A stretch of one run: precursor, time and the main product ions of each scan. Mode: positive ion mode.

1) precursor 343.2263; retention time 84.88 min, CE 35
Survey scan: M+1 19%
149.1341 135
163.0844 96
177.0569 522
191.0382 106
207.0816 109
227.2658 134
243.0866 143
245.0664 1000
259.2072 162
325.2790 531

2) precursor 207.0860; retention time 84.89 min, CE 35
89.0094 182
129.0025 285
133.0338 407
145.0237 259
146.8608 228
150.9626 902
176.1146 108
177.0033 150
179.0878 149
188.9763 1000

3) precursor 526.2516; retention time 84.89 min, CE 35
360.1596 374
445.1298 290
463.3926 338
484.4745 322
490.9559 644
504.8949 562
507.1400 1000
508.3694 820
509.3561 430
511.9618 510

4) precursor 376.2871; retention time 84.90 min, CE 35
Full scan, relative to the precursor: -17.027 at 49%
227.1784 171
249.1014 149
267.1447 156
290.8305 111
319.1707 105
333.4009 132
340.6786 213
341.2834 277
358.2007 1000
359.2894 577

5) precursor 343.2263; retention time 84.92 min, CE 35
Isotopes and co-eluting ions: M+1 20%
149.1185 134
163.0734 103
177.0347 542
227.1927 134
243.1060 146
245.0290 1000
259.1955 135
287.1234 127
324.3239 132
325.2184 604

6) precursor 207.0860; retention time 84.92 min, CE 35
88.9354 207
110.9116 107
129.0099 303
132.8962 502
145.0929 309
146.9294 238
151.0047 858
176.1538 147
177.0802 127
189.0631 1000

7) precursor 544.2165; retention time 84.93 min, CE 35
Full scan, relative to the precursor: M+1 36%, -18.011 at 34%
191.1389 227
234.9294 130
241.0647 1000
245.1177 168
269.1391 276
301.0406 842
476.9737 272
508.6870 375
525.3633 624
526.4976 689

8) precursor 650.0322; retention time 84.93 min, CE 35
271.2253 396
331.1463 381
431.5042 460
459.3019 394
472.9374 401
476.8215 346
561.5616 378
590.6937 381
631.4863 1000
632.4232 334

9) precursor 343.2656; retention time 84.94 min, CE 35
149.0580 169
177.1336 616
207.0518 109
227.0871 183
243.1956 133
245.2050 1000
259.1940 161
261.1528 99
287.1092 146
325.2479 804

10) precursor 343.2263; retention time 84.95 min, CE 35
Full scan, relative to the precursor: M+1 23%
148.9397 112
177.0847 365
178.1138 373
228.1235 184
245.1501 292
246.1998 715
260.2637 187
288.1385 183
325.2934 291
326.2647 1000

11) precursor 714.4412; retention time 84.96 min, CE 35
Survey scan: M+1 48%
220.8654 262
281.2625 315
459.4153 520
499.3763 288
515.4581 304
517.4507 1000
601.4030 555
622.8817 279
679.5209 346
696.2498 670

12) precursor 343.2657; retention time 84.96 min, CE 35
149.0919 158
163.0781 108
177.1185 572
207.0329 109
227.1857 150
243.1845 143
245.0805 1000
259.0731 151
287.2191 115
325.2498 803

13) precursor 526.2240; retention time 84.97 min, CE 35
360.0880 444
381.2445 408
444.3732 365
460.4211 692
466.3194 495
477.1774 361
490.4531 333
507.3669 1000
508.2701 949
509.3990 811

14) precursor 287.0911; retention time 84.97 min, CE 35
200.9759 55
203.0101 1000
215.1055 27
268.1947 32
269.1537 46

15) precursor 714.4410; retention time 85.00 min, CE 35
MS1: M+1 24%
235.2271 255
453.3580 367
517.2421 1000
586.6728 289
626.4179 243
643.1351 268
653.9900 485
661.2811 810
696.0460 408
696.9068 548

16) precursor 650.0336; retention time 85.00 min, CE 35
263.1027 205
292.1919 124
367.3141 123
405.3406 133
481.1093 172
558.0020 123
589.3779 214
593.2368 327
631.5086 1000
632.4254 383

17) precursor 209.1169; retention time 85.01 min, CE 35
167.1529 25
168.0042 359
177.0363 80
181.0925 138
191.0354 39
194.0602 1000

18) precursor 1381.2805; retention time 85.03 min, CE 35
581.5920 788
834.3130 278
1058.8077 1000
1189.3052 445
1248.3932 357
1282.3147 328

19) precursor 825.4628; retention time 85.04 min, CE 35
347.4099 316
396.2673 296
471.2122 274
553.1986 215
581.1017 284
649.6308 318
677.0947 415
753.4205 531
781.4115 247
807.5192 1000

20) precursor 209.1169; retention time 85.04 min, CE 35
148.9420 25
168.0408 397
177.0201 81
181.0042 134
191.0546 42
194.0231 1000

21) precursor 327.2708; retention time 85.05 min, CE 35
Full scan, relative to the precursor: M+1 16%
214.1897 43
227.0037 70
228.1819 55
250.0981 122
268.2901 36
269.1876 66
282.2548 45
292.1924 53
310.2098 1000
311.0971 52

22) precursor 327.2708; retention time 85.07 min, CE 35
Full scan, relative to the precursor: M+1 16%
174.9955 93
187.1250 84
250.9477 205
252.9154 347
255.1131 248
269.1058 78
297.1830 93
301.2526 95
310.7263 283
311.3558 1000

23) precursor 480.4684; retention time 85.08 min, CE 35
352.2305 107
380.3537 188
390.3668 153
418.2928 135
420.2719 208
423.8657 119
439.1120 116
448.1455 143
462.3095 1000
463.2032 595

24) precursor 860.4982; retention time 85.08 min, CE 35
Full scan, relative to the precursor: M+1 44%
409.2128 198
491.4406 192
501.5616 712
502.4862 1000
529.5011 259
646.3448 758
664.6462 223
701.6865 218
709.0707 268
825.7613 522

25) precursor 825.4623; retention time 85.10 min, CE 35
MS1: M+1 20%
265.1082 360
455.1451 474
465.0316 1000
499.5506 380
645.3029 435
692.9811 721
703.8154 585
765.5062 590
781.4146 379
808.5015 341

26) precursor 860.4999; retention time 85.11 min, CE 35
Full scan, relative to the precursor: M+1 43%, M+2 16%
391.4803 183
501.5400 469
502.3203 1000
645.4532 329
646.3789 488
655.2286 173
664.6213 182
825.9621 206
833.1776 200
843.7789 211

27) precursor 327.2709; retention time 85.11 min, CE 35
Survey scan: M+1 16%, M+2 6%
215.0889 82
250.9479 224
252.8503 295
255.0852 79
265.1116 60
283.1725 101
287.0292 86
287.9124 77
293.1254 62
311.1944 1000

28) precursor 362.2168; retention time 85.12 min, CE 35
114.9153 636
180.8524 1000
186.9027 467
293.1230 675
304.1149 921
305.3619 420
316.0971 419
333.9670 541
343.6681 655
353.4301 952

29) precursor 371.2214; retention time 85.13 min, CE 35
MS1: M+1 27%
165.0201 117
177.1504 163
238.9370 147
255.2430 122
270.0550 98
283.0763 91
311.1097 141
335.3852 94
353.1308 1000
355.1527 220

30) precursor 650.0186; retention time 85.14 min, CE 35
211.0698 241
362.2893 174
503.5512 214
561.1323 230
589.4212 190
591.4407 362
593.3461 389
622.2547 191
631.5690 1000
632.5765 281

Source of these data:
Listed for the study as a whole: Petroselinum crispum, blank sample
Instrument: LTQ-FT (Thermo Fisher Scientific)
Run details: organism: Petroselinum crispum; treatment: greenhouse grown, 15N labeled; tissue: shoot
Data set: LC-MS analysis of parsley
Accession: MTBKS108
